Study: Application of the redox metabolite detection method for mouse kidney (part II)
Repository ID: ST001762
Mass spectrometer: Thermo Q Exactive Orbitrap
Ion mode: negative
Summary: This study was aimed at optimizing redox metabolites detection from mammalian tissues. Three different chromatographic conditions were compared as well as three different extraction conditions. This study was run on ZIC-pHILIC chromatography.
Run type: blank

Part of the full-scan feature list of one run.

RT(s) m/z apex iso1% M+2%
531 254.907 2.4e4 - -
531 249.171 2.4e4 - -
532 234.872 3.5e4 - -
532 280.207 3.5e4 - -
532 456.835 2.7e4 - -
532 428.838 2.7e4 - -
532 133.066 2.6e4 - -
532 121.041 2.6e4 - -
532 125.900 2.6e4 - -
532 260.880 2.5e4 - -
534 149.995 4.3e4 - -
534 178.096 3.2e4 - -
534 381.861 3.1e4 - -
534 242.873 2.8e4 - -
534 361.888 2.4e4 - -
535 414.846 3.4e4 - -
535 114.936 3.4e4 - -
535 137.987 3.2e4 - -
535 179.035 2.9e4 - -
535 229.935 2.9e4 - -
535 370.869 2.6e4 - -
535 225.150 2.5e4 - -
535 334.880 2.5e4 - -
535 256.902 2.5e4 - -
535 308.882 2.4e4 - -
537 94.978 5.8e4 - -
537 238.870 4.5e4 - -
537 127.040 3.5e4 - -
537 163.077 3.4e4 - -
537 99.045 3.2e4 - -
537 114.020 2.8e4 - -
537 211.134 2.7e4 - -
537 111.045 2.6e4 - -
538 173.082 2.8e4 - -
538 138.988 2.8e4 - -
538 312.011 2.8e4 - -
538 122.025 2.7e4 - -
538 148.962 2.6e4 - -
538 340.203 2.5e4 - -
538 542.792 2.4e4 - -
540 72.970 3.9e4 - -
540 335.902 3.8e4 - -
540 188.955 3.4e4 - -
540 236.105 3.1e4 - -
540 248.928 2.5e4 - -
540 201.113 2.4e4 - -
540 327.181 2.4e4 - -
541 125.900 4.5e4 - -
541 111.009 3.5e4 - -
541 78.967 3.2e4 - -
541 227.072 3.2e4 - -
541 354.871 2.8e4 - -
541 253.145 2.8e4 - -
541 458.839 2.5e4 - -
543 122.033 5.0e4 - -
543 131.071 2.9e4 - -
543 152.035 2.7e4 - -
543 120.972 2.5e4 - -
544 94.984 5.7e4 - -
544 197.987 4.6e4 - -
544 159.066 3.7e4 - -
544 266.151 3.5e4 - -
544 182.010 3.2e4 - -
544 428.838 2.8e4 - -
544 311.892 2.5e4 - -
546 436.827 4.0e4 - -
546 183.103 4.0e4 - -
546 107.050 3.7e4 - -
546 293.891 3.6e4 - -
546 254.919 3.6e4 - -
546 170.028 3.3e4 - -
546 93.019 2.7e4 - -
547 175.025 5.1e4 - -
547 117.056 4.0e4 - -
547 137.024 3.7e4 - -
547 111.020 3.2e4 - -
547 370.870 3.2e4 - -
547 248.927 3.0e4 - -
547 163.077 2.9e4 - -
547 362.866 2.9e4 - -
547 166.015 2.8e4 - -
547 168.949 2.6e4 - -
549 197.958 4.9e4 - -
549 110.025 3.9e4 - -
549 120.972 3.5e4 - -
549 284.268 3.5e4 - -
549 262.919 2.6e4 - -
550 311.902 4.4e4 - -
550 391.909 3.7e4 - -
550 161.046 3.2e4 - -
550 378.858 3.1e4 - -
550 247.912 2.9e4 - -
550 189.943 2.7e4 - -
550 247.170 2.6e4 - -
550 354.871 2.6e4 - -
552 99.045 4.0e4 - -
552 127.040 3.8e4 - -
552 265.164 3.5e4 - -
552 395.854 2.9e4 - -
552 256.902 2.9e4 - -
552 236.105 2.9e4 - -
552 253.145 2.5e4 - -
552 432.849 2.5e4 - -
553 234.158 3.1e4 - -
553 182.956 3.0e4 - -
553 359.892 2.8e4 - -
553 137.967 2.5e4 - -
555 169.087 5.4e4 - -
555 131.071 3.8e4 - -
555 103.040 3.8e4 - -
555 185.118 3.2e4 - -
555 236.174 2.7e4 - -
556 125.061 4.1e4 - -
556 164.939 3.6e4 - -
556 277.931 3.1e4 - -
556 459.852 3.0e4 - -
556 137.987 2.9e4 - -
556 153.092 2.9e4 - -
556 498.832 2.6e4 - -
556 432.816 2.5e4 - -
558 223.028 5.5e4 - -
558 234.872 4.9e4 - -
558 259.921 4.8e4 - -
558 321.895 3.9e4 - -
558 114.936 3.7e4 - -
558 256.902 3.2e4 - -
558 223.134 3.1e4 - -
558 458.840 2.5e4 - -
558 322.863 2.5e4 - -
559 370.869 4.6e4 - -
559 187.098 3.4e4 - -
559 114.020 3.2e4 - -
559 173.082 3.1e4 - -
559 428.825 3.0e4 - -
559 442.835 2.9e4 - -
559 116.035 2.8e4 - -
559 361.870 2.8e4 - -
559 134.961 2.6e4 - -
559 502.804 2.5e4 - -
559 411.090 2.4e4 - -
561 94.984 5.3e4 - -
561 154.087 4.6e4 - -
561 179.056 3.4e4 - -
561 304.861 2.9e4 - -
561 88.040 2.5e4 - -
561 234.150 2.5e4 - -
562 156.952 5.4e4 - -
562 173.046 3.8e4 - -
562 137.967 3.7e4 - -
562 182.009 3.6e4 - -
562 146.025 3.4e4 - -
562 227.071 3.3e4 - -
562 199.098 3.3e4 - -
562 454.830 3.1e4 - -
562 111.020 2.7e4 - -
562 371.869 2.4e4 - -
564 169.087 4.6e4 - -
564 170.028 3.4e4 - -
564 430.823 3.3e4 - -
564 338.895 3.1e4 - -
564 314.931 2.9e4 - -
564 334.880 2.8e4 - -
564 248.927 2.6e4 - -
564 138.988 2.5e4 - -
564 133.066 2.5e4 - -
564 149.995 2.5e4 - -
564 357.884 2.5e4 - -
565 428.839 4.1e4 - -
565 337.898 3.1e4 - -
565 348.883 2.8e4 - -
565 464.991 2.6e4 - -
565 224.166 2.4e4 - -
567 115.004 5.5e4 - -
567 127.076 5.2e4 - -
567 237.871 4.6e4 - -
567 85.012 3.6e4 - -
567 407.902 3.0e4 - -
567 236.870 2.7e4 - -
567 448.841 2.6e4 - -
567 260.879 2.6e4 - -
567 132.924 2.6e4 - -
567 422.834 2.4e4 - -
568 286.922 5.8e4 - -
568 169.124 3.9e4 - -
568 116.080 3.4e4 - -
568 247.912 3.4e4 - -
568 132.868 3.4e4 - -
568 99.009 3.4e4 - -
568 183.103 3.3e4 - -
568 482.817 3.2e4 - -
568 516.789 2.8e4 - -
568 228.205 2.7e4 - -
568 225.149 2.6e4 - -
568 322.862 2.4e4 - -
570 282.911 4.1e4 - -
570 146.966 3.8e4 - -
570 213.143 3.3e4 - -
570 414.845 3.3e4 - -
570 300.911 2.6e4 - -
570 72.993 2.6e4 - -
